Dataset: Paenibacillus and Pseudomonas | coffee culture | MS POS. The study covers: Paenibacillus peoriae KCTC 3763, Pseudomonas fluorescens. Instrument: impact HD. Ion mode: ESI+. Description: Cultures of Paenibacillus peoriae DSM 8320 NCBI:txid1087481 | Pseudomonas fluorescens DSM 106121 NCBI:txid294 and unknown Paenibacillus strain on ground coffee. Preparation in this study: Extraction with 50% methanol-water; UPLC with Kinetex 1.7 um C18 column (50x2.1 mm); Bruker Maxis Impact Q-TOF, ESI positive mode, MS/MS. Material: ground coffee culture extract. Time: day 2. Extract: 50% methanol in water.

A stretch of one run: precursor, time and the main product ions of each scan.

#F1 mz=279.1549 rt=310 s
peak 147.0803 100, peak 105.0256 52, peak 119.0437 35,
peak 173.0641 28, peak 131.0091 26, peak 133.0270 26,
peak 147.0432 19, peak 148.0844 14, peak 133.0629 13,
peak 95.0383 12, peak 109.0579 11, peak 159.0448 11,
peak 91.0071 11, peak 107.0417 10

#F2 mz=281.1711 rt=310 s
peak 147.0803 100, peak 105.0251 48, peak 173.0637 34,
peak 133.0255 25, peak 281.1701 24, peak 119.0444 22,
peak 147.0444 12, peak 91.0068 11, peak 148.0845 11,
peak 131.0114 10, peak 174.0683 8, peak 187.0796 7,
peak 159.0487 6, peak 121.0229 6

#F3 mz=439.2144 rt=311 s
peak 439.2143 100, peak 176.9611 54, peak 195.0565 14,
peak 437.1931 12, peak 177.9679 7, peak 437.1368 7,
peak 339.2742 7, peak 81.0210 6, peak 259.0587 6,
peak 134.9641 5, peak 156.1019 5

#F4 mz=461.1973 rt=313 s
peak 461.1976 100, peak 459.2392 12, peak 134.9632 12,
peak 195.0564 12, peak 160.0402 12, peak 124.8969 11,
peak 459.3215 8, peak 339.2766 8, peak 194.9771 6,
peak 175.0043 4, peak 162.0614 4, peak 173.0656 3

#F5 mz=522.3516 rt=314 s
peak 184.0431 100, peak 104.0619 25, peak 522.3529 17,
peak 195.0603 9, peak 124.9591 9, peak 504.3369 7,
peak 519.2589 6, peak 86.0496 6, peak 437.1901 6,
peak 339.2761 5, peak 461.2022 4, peak 185.0445 4,
peak 463.2106 4, peak 519.3335 4

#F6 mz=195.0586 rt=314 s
peak 138.0283 100, peak 195.0588 28, peak 110.0281 24,
peak 123.0019 13, peak 83.0111 7, peak 139.0313 6,
peak 108.9965 4, peak 68.9917 2, peak 111.0310 1,
peak 111.0125 1

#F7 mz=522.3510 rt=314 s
peak 184.0422 100, peak 522.3493 18, peak 104.0626 13,
peak 437.1949 11, peak 195.0580 10, peak 124.9598 8,
peak 86.0481 8, peak 519.2593 6, peak 339.2762 4,
peak 504.3375 4, peak 185.0483 4, peak 123.0042 3,
peak 505.3466 3, peak 461.1867 2

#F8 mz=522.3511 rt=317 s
peak 184.0423 100, peak 195.0585 21, peak 437.1975 19,
peak 104.0628 14, peak 522.3562 14, peak 519.2570 13,
peak 86.0491 10, peak 520.2611 9, peak 438.1928 7,
peak 185.0465 6, peak 504.3374 6, peak 520.3038 5,
peak 124.9607 4, peak 134.9638 4

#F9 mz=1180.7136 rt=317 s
peak 1180.7102 100, peak 195.0596 5, peak 478.3087 4,
peak 184.0435 4, peak 477.3048 3, peak 1178.6475 3,
peak 647.4119 3, peak 1178.4136 2, peak 576.3682 2,
peak 340.2447 2

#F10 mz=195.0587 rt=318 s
peak 138.0284 100, peak 195.0588 29, peak 110.0280 23,
peak 123.0020 15, peak 83.0110 6, peak 139.0314 6,
peak 108.9964 4, peak 68.9918 2, peak 111.0306 1,
peak 111.0132 1

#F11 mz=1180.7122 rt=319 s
peak 1180.7089 100, peak 577.3787 8, peak 195.0582 6,
peak 299.1413 6, peak 546.3514 5

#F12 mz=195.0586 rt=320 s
peak 138.0283 100, peak 195.0589 30, peak 110.0278 22,
peak 123.0019 14, peak 139.0311 6, peak 83.0110 6,
peak 108.9962 4, peak 68.9915 1, peak 111.0119 1,
peak 111.0316 1

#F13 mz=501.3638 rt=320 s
peak 160.0415 100, peak 483.3536 18, peak 161.0446 12,
peak 484.3537 8, peak 466.3246 4, peak 175.0547 4,
peak 438.3304 4, peak 177.0709 4, peak 499.2668 3,
peak 485.3518 3, peak 134.9657 2, peak 176.0387 2,
peak 219.0004 2, peak 195.0580 2

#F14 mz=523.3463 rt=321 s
peak 184.0430 100, peak 523.3456 33, peak 437.1953 32,
peak 520.2614 25, peak 438.2021 18, peak 195.0570 13,
peak 439.2052 6, peak 521.3795 5, peak 521.2718 5,
peak 521.3206 5, peak 86.0488 5, peak 104.0581 5,
peak 160.0409 5, peak 134.9651 4

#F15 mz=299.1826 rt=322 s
peak 225.1378 100, peak 145.0643 98, peak 169.0679 61,
peak 299.1824 52, peak 105.0253 48, peak 191.0779 47,
peak 119.0436 38, peak 163.0776 31, peak 197.1028 28,
peak 107.0413 22, peak 143.0484 17, peak 183.0861 16,
peak 253.1744 16, peak 134.9644 16

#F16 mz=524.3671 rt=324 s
peak 184.0430 100, peak 104.0625 26, peak 524.3660 19,
peak 185.0446 8, peak 341.2920 6, peak 506.3539 5,
peak 437.1944 5, peak 86.0472 5, peak 258.0901 4,
peak 124.9598 4, peak 195.0606 3, peak 521.2651 2,
peak 186.0476 1, peak 118.9275 1

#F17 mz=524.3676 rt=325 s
peak 184.0427 100, peak 104.0622 18, peak 524.3653 16,
peak 124.9589 7, peak 185.0451 7, peak 521.2625 5,
peak 341.2899 4, peak 195.0579 4, peak 506.3578 3,
peak 134.9661 2, peak 258.0930 2, peak 437.1928 2,
peak 105.0656 2, peak 128.9114 2

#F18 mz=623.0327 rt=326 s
peak 623.0325 100, peak 540.0026 80, peak 477.9817 32,
peak 558.0157 30, peak 393.9590 19, peak 415.9615 15,
peak 475.9869 13, peak 195.0581 13, peak 541.0082 11,
peak 455.9806 10, peak 395.9587 7, peak 413.9659 6,
peak 351.9489 6, peak 269.9178 5

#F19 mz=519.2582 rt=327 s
peak 519.2570 100, peak 517.3663 70, peak 437.1944 10,
peak 184.0416 8, peak 195.0600 4, peak 104.9477 3,
peak 363.1640 3, peak 438.1993 1, peak 236.1047 1,
peak 323.1706 1, peak 120.9449 1, peak 238.0808 1,
peak 364.1626 1

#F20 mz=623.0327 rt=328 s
peak 623.0309 100, peak 540.0022 89, peak 477.9816 33,
peak 558.0110 28, peak 475.9883 19, peak 455.9820 16,
peak 415.9644 14, peak 393.9583 12, peak 541.0051 10,
peak 195.0606 10, peak 413.9687 8, peak 457.9724 7,
peak 351.9478 6, peak 331.9362 5

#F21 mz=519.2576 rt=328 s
peak 519.2568 100, peak 517.3662 83, peak 437.1967 7,
peak 184.0415 6, peak 195.0608 3, peak 186.9655 2,
peak 363.1573 2, peak 104.0631 2, peak 459.2376 2,
peak 134.9635 2, peak 364.1678 1, peak 124.9609 1,
peak 104.9479 1, peak 516.2757 1

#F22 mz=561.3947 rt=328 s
peak 561.3958 100, peak 519.2597 16, peak 195.0585 10,
peak 228.9538 6, peak 463.2100 5, peak 184.0418 5,
peak 559.3311 5, peak 559.5135 5, peak 134.9637 4,
peak 128.9159 3, peak 123.9992 3, peak 436.1715 3,
peak 95.0056 3, peak 107.9217 3

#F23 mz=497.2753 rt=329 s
peak 497.2742 100, peak 441.2100 31, peak 195.0600 30,
peak 442.2135 9, peak 184.0435 9, peak 160.9821 8,
peak 134.9682 8, peak 160.0441 7, peak 137.0481 7,
peak 176.0362 6, peak 121.0572 6, peak 175.0571 6,
peak 162.0194 6, peak 347.1575 6

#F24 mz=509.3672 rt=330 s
peak 509.3677 100, peak 195.0584 12, peak 196.0610 3,
peak 507.3195 2, peak 134.9630 2, peak 120.9456 1,
peak 506.4022 1, peak 128.9127 1, peak 506.2441 1,
peak 182.9176 1, peak 429.3101 1

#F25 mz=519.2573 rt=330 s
peak 519.2579 100, peak 517.3644 18, peak 160.0421 5,
peak 184.0432 4, peak 475.2058 2, peak 195.0601 2,
peak 161.0455 2, peak 160.9860 2, peak 517.2478 2,
peak 120.9456 2, peak 437.1971 2, peak 104.0635 2,
peak 307.0924 1, peak 463.2080 1

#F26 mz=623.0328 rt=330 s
peak 623.0321 100, peak 540.0027 86, peak 558.0134 35,
peak 477.9850 32, peak 393.9609 19, peak 475.9890 18,
peak 455.9807 12, peak 541.0068 12, peak 331.9372 10,
peak 195.0576 10, peak 413.9669 10, peak 415.9638 8,
peak 289.9294 5, peak 333.9382 5

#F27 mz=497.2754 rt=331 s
peak 497.2756 100, peak 441.2070 25, peak 195.0577 12,
peak 442.2115 7, peak 134.9642 4, peak 107.9235 4,
peak 385.1546 3, peak 128.9104 3, peak 160.9852 3,
peak 311.1495 3, peak 104.0648 3, peak 175.0000 3

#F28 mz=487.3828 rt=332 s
peak 160.0414 100, peak 161.0461 12, peak 177.0675 5,
peak 160.9831 4, peak 363.1621 4, peak 485.3332 3,
peak 134.9631 3, peak 470.3620 2, peak 156.9512 2,
peak 307.0950 2, peak 195.0611 2, peak 337.0877 2,
peak 107.9287 2, peak 148.0415 2

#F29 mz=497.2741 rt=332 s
peak 497.2758 100, peak 441.2083 27, peak 442.2140 9,
peak 195.0589 7, peak 494.3323 2, peak 184.0451 2,
peak 235.0241 2, peak 160.0411 2, peak 160.9831 2,
peak 443.2124 2, peak 186.9698 1, peak 437.1921 1,
peak 104.0637 1, peak 187.9721 1

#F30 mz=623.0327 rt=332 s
peak 623.0322 100, peak 540.0031 79, peak 477.9822 30,
peak 558.0130 27, peak 475.9892 14, peak 413.9670 13,
peak 393.9604 12, peak 455.9789 11, peak 415.9620 10,
peak 541.0075 8, peak 331.9397 8, peak 195.0594 7,
peak 457.9774 6, peak 351.9438 5
